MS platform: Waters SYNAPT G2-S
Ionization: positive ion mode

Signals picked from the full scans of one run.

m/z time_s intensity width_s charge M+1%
323.058 782 1.8e4 4 1 14
214.917 786 2.7e4 3 - -
139.988 786 1.2e4 3 - -
1097.777 789 1.2e4 7 - -
1039.565 789 1.0e4 7 - -
1039.401 789 1.0e4 6 1 82
1101.486 789 1.0e4 7 - -
1097.835 789 1.0e4 7 - -
1100.424 789 1.0e4 7 - -
1036.679 789 1.0e4 6 - -
984.747 789 9.8e3 6 1 66
1097.715 790 7.5e4 5 - -
1039.462 790 4.6e4 5 1 103
1100.768 790 3.9e4 5 1 31
1101.653 790 3.5e4 5 - -
1036.788 790 3.4e4 5 - -
1100.540 790 3.1e4 6 1 35
1040.621 790 3.1e4 5 - -
1050.690 790 3.0e4 5 - -
1097.428 790 3.0e4 6 - -
1036.517 790 2.8e4 5 - -
1112.248 790 2.8e4 5 - -
1097.492 790 2.7e4 6 - -
1101.425 790 2.7e4 6 - -
1101.366 790 2.6e4 5 - -
1100.604 790 2.5e4 6 1 91
1040.345 790 2.2e4 5 - -
1036.727 790 1.9e4 7 - -
1050.624 790 1.8e4 5 - -
1100.659 790 1.8e4 5 3 173
1100.251 790 1.7e4 6 1 63
1100.296 790 1.7e4 5 1 97
1036.567 790 1.6e4 5 - -
1039.342 790 1.4e4 5 2 65
1101.071 790 1.3e4 8 - -
1040.569 790 1.3e4 5 - -
1045.122 790 1.1e4 6 - -
1100.363 790 1.0e4 6 - -
1040.684 790 9.6e3 5 - -
1169.209 792 4.5e4 7 1 20
1097.599 792 3.7e4 6 - -
1100.715 792 2.7e4 6 1 31
1169.324 792 2.7e4 5 1 33
1181.895 792 2.4e4 6 - -
1165.957 792 2.3e4 6 2 95
1169.949 792 2.3e4 6 - -
1097.953 792 2.2e4 6 - -
1181.715 792 2.1e4 5 - -
1166.389 792 2.1e4 6 - -
1097.659 792 1.8e4 6 - -
1112.667 792 1.6e4 6 - -
1097.892 792 1.2e4 7 - -
1181.956 792 1.2e4 7 - -
982.172 794 1.6e4 8 - -
984.692 794 1.5e4 8 - -
985.642 794 1.3e4 7 - -
985.063 794 1.2e4 6 - -
113.964 796 1.3e4 13 - -
1100.775 796 1.1e4 3 - -
